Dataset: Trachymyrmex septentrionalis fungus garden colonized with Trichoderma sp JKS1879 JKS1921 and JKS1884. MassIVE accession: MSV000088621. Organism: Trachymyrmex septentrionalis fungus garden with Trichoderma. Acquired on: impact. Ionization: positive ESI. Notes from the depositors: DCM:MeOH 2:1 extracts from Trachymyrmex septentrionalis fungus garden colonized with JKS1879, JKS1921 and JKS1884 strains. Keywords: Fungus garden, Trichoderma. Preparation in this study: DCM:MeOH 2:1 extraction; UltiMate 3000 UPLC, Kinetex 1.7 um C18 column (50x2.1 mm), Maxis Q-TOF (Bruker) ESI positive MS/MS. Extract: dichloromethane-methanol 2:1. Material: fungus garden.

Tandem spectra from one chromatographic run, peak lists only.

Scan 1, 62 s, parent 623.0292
289.9459:6 331.9537:12 351.9597:7 393.9697:20 413.9763:12 415.9739:13 455.9881:17 475.9930:22 477.9891:35 478.9919:5 540.0063:92 541.0084:11 558.0176:33 623.0332:100

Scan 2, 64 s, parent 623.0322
289.9428:7 331.9531:12 351.9601:9 393.9690:22 413.9745:15 415.9724:13 455.9858:19 457.9810:6 475.9926:24 477.9882:36 540.0058:100 541.0062:12 558.0157:34 623.0314:96

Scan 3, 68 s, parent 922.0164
232.0919:3 275.0789:3 279.1197:5 297.1074:3 298.1367:5 301.0260:4 305.1375:4 399.0607:3 581.1513:3 622.0189:8 644.0067:3 677.9656:3 789.9728:3 922.0141:100

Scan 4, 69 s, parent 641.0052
127.0931:11 159.0777:10 183.1573:12 201.0930:11 340.9211:12 351.0473:9 353.0613:10 440.0008:12 479.0106:12 540.0033:16 601.9476:9 602.0221:100 603.0387:29 641.0093:31

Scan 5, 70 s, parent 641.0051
173.1373:14 305.0852:13 369.9679:12 379.0867:12 381.8765:12 384.1083:17 406.9555:13 490.0626:13 517.9913:14 540.0243:19 602.0261:100 603.0491:24 637.9675:12 640.9989:23

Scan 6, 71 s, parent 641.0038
117.0699:7 285.1274:5 295.0887:5 376.1408:6 387.0957:6 395.2477:5 400.1181:6 469.0894:5 517.9788:5 518.0123:9 582.0561:5 601.8556:5 602.0189:100 641.0125:12

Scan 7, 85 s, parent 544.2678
126.0300:8 127.0328:12 171.0285:8 184.0918:75 185.0985:100 186.1080:39 187.1105:8 188.1019:5 229.0844:6 230.0985:11 260.0519:5 500.2792:36 501.2865:8 526.2531:4

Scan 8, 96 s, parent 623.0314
289.9421:5 331.9524:11 351.9584:7 393.9690:19 413.9750:13 415.9716:13 455.9857:20 457.9832:6 475.9921:23 477.9880:35 540.0047:100 541.0074:12 558.0153:33 623.0304:98

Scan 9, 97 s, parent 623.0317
289.9425:7 331.9530:11 351.9593:8 393.9705:24 413.9770:14 415.9718:15 455.9871:19 457.9817:7 475.9937:24 477.9890:41 540.0059:100 541.0103:11 558.0163:34 623.0328:100

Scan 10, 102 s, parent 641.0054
125.9973:6 206.0443:6 332.9928:6 339.1214:7 353.9561:6 388.9975:6 441.1505:10 455.9703:8 456.0045:7 539.9869:14 558.0160:7 602.0291:100 603.0259:20 621.1122:6

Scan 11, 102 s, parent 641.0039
149.0964:5 252.9320:4 286.0513:8 287.0375:5 307.1113:7 353.1830:5 455.9885:6 518.0153:6 540.0078:5 582.0074:10 602.0203:100 603.0217:13 631.0414:5 641.0109:18

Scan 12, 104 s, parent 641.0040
245.9224:5 259.9735:5 280.9803:7 297.0268:6 455.9837:8 476.9969:6 501.9937:5 582.0175:8 602.0239:100 603.0467:12 617.9595:6 622.0131:6 637.9803:7 641.0051:7

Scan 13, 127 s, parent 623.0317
289.9435:7 331.9540:12 351.9597:9 393.9691:22 413.9761:14 415.9714:14 455.9864:20 457.9854:6 475.9943:22 477.9885:37 540.0056:100 541.0089:12 558.0166:31 623.0319:83

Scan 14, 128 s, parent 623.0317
289.9432:7 331.9536:12 351.9602:9 393.9706:22 413.9768:15 415.9731:13 455.9879:20 457.9814:6 475.9929:23 477.9898:40 540.0068:100 541.0097:12 558.0177:33 623.0332:94

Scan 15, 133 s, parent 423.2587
98.0662:6 126.0598:12 183.1488:25 184.1532:6 195.1156:7 211.1470:26 213.1232:100 214.1288:5 310.1769:31 331.2227:5

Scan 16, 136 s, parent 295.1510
105.0182:7 107.0961:7 136.0736:8 139.0826:8 159.0903:7 164.0596:10 165.0162:7 179.0345:7 199.0808:7 219.0610:7 219.2110:8 220.0593:7 235.1175:7 295.1534:100

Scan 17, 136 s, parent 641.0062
286.0596:9 292.0020:9 309.1463:13 335.1633:9 360.1375:10 373.9481:11 384.0057:10 538.0163:11 540.0125:11 543.0260:12 580.3640:10 582.0106:9 602.0224:100 603.0278:32

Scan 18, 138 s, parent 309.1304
119.0854:7 131.9736:7 150.1025:7 152.0310:10 159.0876:6 196.0999:6 202.0920:6 213.1022:7 221.0499:7 256.1281:7 265.1665:7 307.0266:6 307.0572:7 309.1326:100

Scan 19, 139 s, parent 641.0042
100.0008:12 288.0545:11 309.1344:15 352.1267:14 353.1592:15 357.1217:14 357.1857:16 365.1316:14 469.0472:12 504.6852:12 602.0242:100 602.9750:18 604.0206:12 641.0073:43

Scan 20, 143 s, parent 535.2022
220.0988:100 221.1002:16 248.0892:5 352.1387:46 353.1380:6 380.1319:5 403.1637:6

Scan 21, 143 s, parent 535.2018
220.0975:100 221.1019:12 248.0949:7 352.1388:28 353.1429:6

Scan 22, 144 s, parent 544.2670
127.0378:12 145.0477:16 185.0995:83 186.1040:20 267.1167:18 268.1179:9 301.0721:18 309.1315:14 423.1900:9 441.1986:12 442.2072:9 500.2780:100 501.2783:25 502.2833:9

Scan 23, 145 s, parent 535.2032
220.0985:100 221.1028:13 248.0927:7 352.1396:33 353.1423:6

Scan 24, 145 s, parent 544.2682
127.0353:21 145.0454:24 185.0997:98 186.1069:19 268.1173:15 269.1319:8 289.0511:7 301.0708:12 309.1278:14 423.1931:17 500.2780:100 501.2799:42 502.2719:17 544.2687:15

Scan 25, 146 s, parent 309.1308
124.0886:12 130.0361:5 150.0624:6 151.0789:5 181.0146:7 196.0347:4 217.0751:6 220.1051:5 255.9866:5 261.1204:5 274.1364:4 291.1523:6 307.1180:14 309.1313:100

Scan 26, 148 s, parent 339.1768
126.0959:11 160.0801:8 166.0544:19 230.0475:10 231.1118:20 232.1101:10 249.1255:34 250.1200:16 291.1342:9 295.1285:7 322.1484:9 337.1278:9 337.1591:29 339.1754:100

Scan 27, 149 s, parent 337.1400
97.0328:7 126.0939:24 147.1269:8 161.0651:7 166.0527:47 178.0549:26 188.0847:10 231.1157:49 232.1135:12 249.1246:100 250.1250:13 291.1288:22 295.1263:15 322.1371:17

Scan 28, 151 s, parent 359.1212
96.0525:8 211.0972:8 218.0984:10 245.1277:8 270.0452:7 271.1063:100 271.9329:8 272.0878:19 273.0989:12 301.0743:10 313.1206:11 317.1111:9 357.1785:17 359.1179:60

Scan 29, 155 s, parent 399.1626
166.0601:7 196.0584:17 204.0901:5 205.0515:5 209.1274:4 221.1143:88 222.1162:17 267.1187:100 268.1197:11

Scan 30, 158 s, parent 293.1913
95.0944:7 102.0969:39 103.1026:8 121.0714:7 123.1213:35 139.0448:7 145.0518:22 149.0658:26 162.0820:7 167.0724:15 202.1077:100 204.1155:8 217.1236:12 235.1296:7

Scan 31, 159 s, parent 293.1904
102.0951:29 123.1241:21 128.1097:7 145.0543:24 146.0571:6 149.0648:6 175.0635:6 184.0972:6 193.1376:9 202.1091:100 203.1119:14 229.1252:6 273.1047:5 277.1165:5

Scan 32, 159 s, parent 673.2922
271.1067:11 279.1519:6 337.1705:8 338.1657:7 341.1559:6 341.2031:12 351.1165:6 353.1523:11 355.1678:15 356.1724:16 357.1878:35 358.1952:11 359.1197:100 360.1257:19

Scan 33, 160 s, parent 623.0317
289.9417:7 331.9535:12 351.9594:10 393.9698:22 413.9770:14 415.9732:15 455.9859:21 457.9820:7 475.9921:23 477.9888:38 540.0054:100 541.0087:12 558.0165:32 623.0317:92

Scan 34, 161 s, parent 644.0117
220.1040:23 279.1582:27 327.1407:44 327.1728:53 329.1953:100 330.2038:20 335.1089:18 337.1596:24 339.1854:20 353.1343:23 355.1649:20 377.1409:21 602.0251:18 644.0064:37

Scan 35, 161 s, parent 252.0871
103.0592:12 118.0677:9 120.0847:100 121.0881:9 146.0624:40 147.0672:8 178.0524:7 188.0724:20 202.1105:6 206.0795:13

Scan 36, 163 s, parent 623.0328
289.9441:7 331.9546:12 351.9604:8 393.9713:23 413.9765:16 415.9738:16 455.9880:20 457.9824:6 475.9947:24 477.9904:42 540.0074:100 541.0087:12 558.0159:34 623.0326:99

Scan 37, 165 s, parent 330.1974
110.0763:33 116.0756:26 116.1131:16 166.0628:38 213.1265:33 220.1092:16 233.1384:42 237.1363:100 238.1396:13 261.1360:57 262.1350:19 267.1920:13 279.1445:29 284.0941:20

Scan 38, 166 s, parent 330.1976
110.0752:38 116.0734:37 116.1093:29 138.0695:14 166.0629:40 209.1390:14 213.1175:15 220.1089:17 233.1367:27 237.1342:100 238.1366:23 261.1346:50 279.1477:44 284.0879:50

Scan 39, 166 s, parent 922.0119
265.0719:8 277.1351:3 297.2029:26 310.1809:3 311.1821:4 337.1668:4 350.2156:4 388.1444:4 403.1310:4 411.2448:4 622.0474:3 673.1819:3 789.9742:4 922.0148:100

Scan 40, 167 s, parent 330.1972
110.0773:28 115.0464:14 116.0757:18 116.1113:100 123.1188:25 133.1043:18 135.0476:13 166.0641:13 220.1092:12 237.1383:50 261.1380:30 279.1421:12 284.0916:50 328.1838:22

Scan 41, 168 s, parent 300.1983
123.1219:23 142.0928:11 143.0954:14 144.1076:16 145.0523:25 159.0692:18 163.0779:13 202.1092:100 203.1138:15 216.1258:77 217.1230:14 227.1439:19 245.1530:28 271.1287:12

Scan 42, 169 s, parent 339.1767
105.0741:16 123.1251:8 132.0854:69 166.0525:19 178.0886:100 179.0938:15 231.1141:6 249.1196:11 295.1245:6 321.1666:7 337.0943:11 337.1270:5 337.1592:23 339.1783:64

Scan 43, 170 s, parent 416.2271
99.0500:5 102.0976:7 115.0443:5 123.1213:15 145.0522:6 159.0675:25 176.0963:5 202.1097:24 216.1240:100 217.1298:11 242.1436:5 416.2250:8

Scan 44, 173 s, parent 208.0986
103.0601:34 105.0607:6 119.0925:5 120.0421:4 120.0857:100 121.0847:12 128.9904:5 131.0576:5

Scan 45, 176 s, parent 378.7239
116.0756:9 138.0669:12 166.0647:15 209.1451:9 213.1238:37 220.0996:8 233.1362:13 237.1358:42 261.1371:33 279.1412:12 350.2157:56 351.2141:12 376.1963:100 377.1929:13

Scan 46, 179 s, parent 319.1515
137.0621:5 139.0787:5 163.0401:6 175.0396:10 179.1034:34 180.1104:12 193.0505:19 273.1511:12 285.0758:8 291.0743:6 291.1246:5 301.1391:7 303.1484:11 319.1501:100

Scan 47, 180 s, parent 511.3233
178.0514:6 183.1159:11 204.0677:7 222.0768:100 223.0791:8 234.1134:28 250.0733:6 268.1656:14 339.2022:7 354.1171:9 366.1555:6

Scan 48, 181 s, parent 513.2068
178.0523:5 183.1145:5 222.0768:100 223.0788:9 232.0625:7 234.1114:14 235.1129:6 250.0787:5 354.1195:10 366.1570:7

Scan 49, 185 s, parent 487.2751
189.0996:100 190.1017:12 206.0914:8 263.1668:6 309.1193:9 425.2867:4 452.2628:4 469.2652:57 470.2679:12 487.2764:40

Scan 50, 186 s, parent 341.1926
117.0782:1 120.0843:3 144.1071:1 151.0776:2 169.0630:2 178.1232:1 200.0952:2 243.1032:1 321.1725:8 322.1667:2 323.1808:16 324.1828:5 339.1781:23 341.1921:100

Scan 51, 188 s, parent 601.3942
129.0956:23 135.0838:74 136.0879:18 153.0954:27 245.1541:18 247.1694:47 263.1643:59 264.1677:22 265.1797:100 281.1741:44 283.1896:46 299.1847:57 300.1878:32 321.1681:21

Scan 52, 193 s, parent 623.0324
321.1668:13 323.1834:9 331.9530:11 351.9603:7 393.9708:20 413.9762:12 415.9713:15 455.9886:19 475.9933:21 477.9879:37 540.0055:100 541.0070:12 558.0160:32 623.0315:100

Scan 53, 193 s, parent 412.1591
178.0515:55 179.0580:4 192.0667:14 234.1128:100 235.1138:21 280.1149:8

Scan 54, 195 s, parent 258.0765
123.0484:12 137.0260:11 148.0415:10 149.0271:6 164.0374:5 212.0706:20 213.0559:28 214.0572:8 215.0591:14 216.0645:5 230.0799:19 240.0648:52 241.0630:9 258.0744:100

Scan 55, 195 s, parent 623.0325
321.1666:26 322.1690:11 323.1810:15 331.9525:10 393.9698:20 413.9755:15 415.9709:14 455.9863:18 475.9922:23 477.9886:37 540.0057:94 541.0065:11 558.0170:33 623.0309:100

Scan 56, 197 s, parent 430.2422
99.0520:7 115.0423:9 123.1204:9 159.0685:30 216.1260:100 217.1266:10 242.1391:7 263.1622:7 298.2030:4 430.2470:7

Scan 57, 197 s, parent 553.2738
241.0824:11 245.1528:4 257.1247:8 258.0781:6 263.1649:8 281.1706:6 341.1992:5 385.2138:7 386.1946:10 403.2207:13 404.2106:14 421.2328:100 422.2371:28 423.2476:5

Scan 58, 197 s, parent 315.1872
95.0913:16 111.0969:40 114.1343:20 115.0900:17 150.0630:17 151.0700:19 160.1343:100 161.1382:39 177.0887:16 205.1077:14 214.1013:24 215.1412:15 263.1665:23 313.1900:21

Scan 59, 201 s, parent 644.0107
178.0533:4 185.1272:5 319.1452:7 323.1853:6 337.1620:7 341.1934:100 342.1968:25 343.1917:14 344.1791:5 357.1586:4 602.0199:8 603.0081:4 641.3541:4 644.0067:8

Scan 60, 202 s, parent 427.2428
113.1014:20 123.0841:21 130.0540:53 133.0684:27 147.0802:32 149.0620:52 151.0785:85 165.0568:35 169.0878:72 217.1591:23 227.1427:20 245.1543:55 263.1633:100 281.1756:52

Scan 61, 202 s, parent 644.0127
236.1303:9 245.1121:8 281.1782:15 310.1697:11 313.1956:12 315.1755:9 323.1822:15 339.1713:9 341.1891:100 342.1940:40 343.2077:18 344.2003:12 602.0134:11 644.0179:21

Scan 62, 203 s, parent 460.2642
128.0816:9 144.0800:53 147.0843:9 160.0717:20 162.0893:52 169.0875:9 259.1339:11 293.1328:9 406.2372:9 424.2415:16 425.2347:15 442.2534:30 443.2529:10 460.2652:100

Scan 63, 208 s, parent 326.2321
105.0755:11 130.0696:5 138.0618:6 146.0625:10 152.1098:6 157.0757:8 178.1306:7 184.0954:23 185.1018:7 188.0714:8 262.2098:13 280.2264:100 281.2310:37 326.2308:63

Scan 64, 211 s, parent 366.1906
146.0637:34 156.0857:29 172.0771:27 174.0949:38 194.0827:100 222.0753:80 256.1705:66 266.1573:32 274.1788:70 284.1682:48 302.1760:35 320.1838:44 348.1761:36 366.1929:77

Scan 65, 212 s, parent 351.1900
95.0915:7 100.1190:26 114.1325:72 115.1344:8 120.0837:28 130.0720:8 132.0827:78 175.1212:21 192.0692:8 192.1031:100 193.1074:16 233.1675:27 234.1754:7 253.1630:6

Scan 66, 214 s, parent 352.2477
100.1160:27 114.1323:100 115.1352:14 120.0853:14 128.1113:6 175.1178:16 185.1025:8 192.1036:39 233.1635:29 234.1719:6 253.1689:6 261.1681:8 285.1892:5 302.2167:5

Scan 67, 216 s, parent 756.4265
199.1089:17 242.1508:7 270.1451:62 271.1485:9 355.1973:100 356.1986:17 440.2487:48 441.2485:13 653.3574:6

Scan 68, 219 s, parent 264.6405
100.0252:7 107.0535:5 118.1265:6 127.0361:100 129.0319:10 129.1048:12 133.0652:6 185.1025:12 186.1085:92 187.1073:10 215.0600:7 217.1613:6 230.0963:26 231.1025:5

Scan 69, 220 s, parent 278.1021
123.0492:10 148.0401:8 151.0390:13 160.0423:9 164.0337:24 165.0216:100 166.0529:36 167.0494:8 176.0375:11 178.0534:63 189.0708:8 194.0429:9 222.0395:46 232.0974:27

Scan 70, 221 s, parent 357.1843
127.0347:18 139.0347:18 151.0348:16 169.0451:20 215.0487:22 249.1471:9 267.1547:14 293.1691:33 311.1765:100 312.1806:18 321.1650:9 339.1715:19 355.1700:14 357.1840:67

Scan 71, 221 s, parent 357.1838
106.0702:11 127.0364:21 139.0363:19 151.0360:17 153.0510:10 155.0659:10 169.0462:26 215.0495:22 267.1508:20 293.1673:34 311.1773:100 312.1806:19 339.1725:16 357.1829:71

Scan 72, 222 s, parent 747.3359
136.0787:100 223.1080:25 235.1087:25 235.1441:31 251.1019:40 263.1402:30 299.1381:22 304.1256:27 322.1387:26 327.1317:24 334.1744:18 396.1539:31 414.1635:44 485.2021:17

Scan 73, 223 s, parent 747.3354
136.0792:100 207.1115:27 223.1103:24 235.1090:22 235.1451:31 251.1045:41 263.1375:30 299.1356:20 304.1274:27 322.1417:26 334.1740:22 341.1930:30 396.1545:32 414.1637:39

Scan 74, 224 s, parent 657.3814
339.1764:27 340.1805:5 341.1919:100 342.1953:16

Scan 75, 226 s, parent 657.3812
339.1765:15 341.1920:100 342.1961:16

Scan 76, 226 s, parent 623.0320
289.9428:6 331.9534:10 351.9593:7 393.9700:20 413.9766:11 415.9713:11 455.9860:16 457.9818:5 475.9934:20 477.9877:35 540.0048:90 541.0069:12 558.0158:30 623.0309:100

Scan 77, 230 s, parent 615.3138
153.0576:6 319.1504:100 320.1543:15 323.1819:11

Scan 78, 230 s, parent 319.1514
105.0410:10 107.0927:13 109.1038:12 135.0839:12 135.1200:27 137.0621:17 191.0626:10 205.1588:16 237.1019:21 258.1519:33 261.1418:11 275.1582:15 300.0614:13 319.1518:100

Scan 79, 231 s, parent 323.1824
105.0758:14 149.0647:10 151.0814:9 165.0603:17 179.0368:21 193.0526:10 202.1065:25 225.0767:8 235.1218:10 250.1839:9 305.1652:21 307.1913:28 321.1654:100 323.1793:89

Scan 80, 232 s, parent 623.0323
321.1668:18 323.1816:13 325.1980:63 327.2129:12 331.9542:12 393.9700:19 413.9768:14 415.9729:12 455.9860:17 475.9947:20 477.9893:34 540.0064:95 558.0176:31 623.0328:100

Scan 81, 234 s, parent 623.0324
289.9422:7 325.1992:14 331.9542:9 351.9582:8 393.9679:21 413.9760:13 415.9715:14 455.9879:19 475.9927:19 477.9893:37 540.0068:100 541.0091:11 558.0169:32 623.0327:97

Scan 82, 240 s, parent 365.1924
305.1721:38 306.1745:5 365.1928:100

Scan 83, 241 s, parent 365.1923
216.0676:2 305.1710:39 306.1746:6 363.1707:2 365.1913:100

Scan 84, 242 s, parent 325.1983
107.0546:2 147.0825:2 149.0638:3 151.0777:2 165.0568:4 199.1513:2 203.0706:3 245.1499:2 263.1637:4 305.1771:2 307.1854:17 308.1900:3 323.1826:17 325.1979:100

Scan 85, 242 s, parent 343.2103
105.0746:6 135.0840:12 151.0766:7 153.0929:9 163.0771:7 175.0788:6 198.1871:100 199.1908:12 211.0997:7 247.1733:6 259.1704:9 263.1644:8 323.1794:7 341.1925:37

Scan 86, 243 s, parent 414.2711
118.1279:61 129.1059:100 157.1009:30 200.1050:32 214.1202:25 242.1523:27 257.1253:35 271.1399:36 271.1762:57 299.1710:85 328.1978:31 356.1920:57 370.2039:22 384.2195:21

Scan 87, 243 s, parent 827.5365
299.1703:59 356.1921:55 370.2072:30 384.2226:26 427.2617:34 441.2449:27 455.2590:100 512.2828:19 540.3134:55 541.3169:20 597.3356:34 710.4189:56 711.4213:19 827.5330:44

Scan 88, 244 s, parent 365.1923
120.0860:6 171.0506:6 177.0607:9 178.0501:15 189.0851:8 191.1476:7 216.0710:18 233.0366:6 233.1169:6 275.1229:6 305.1775:39 306.1711:6 363.1782:14 365.1924:100

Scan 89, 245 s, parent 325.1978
113.1041:1 133.0714:3 147.0865:2 151.0762:4 165.0536:2 169.0891:3 211.1015:2 245.1559:3 263.1625:12 265.1838:2 307.1866:13 308.1933:4 323.1812:4 325.1977:100

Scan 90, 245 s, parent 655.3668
339.1773:100 340.1810:16 341.1902:11

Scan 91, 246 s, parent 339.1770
123.0484:5 123.0843:7 125.0640:5 133.0682:12 135.0847:32 137.0644:5 151.0774:17 153.0943:18 179.0727:9 185.1337:4 189.0934:4 245.1523:5 263.1615:5 339.1781:100
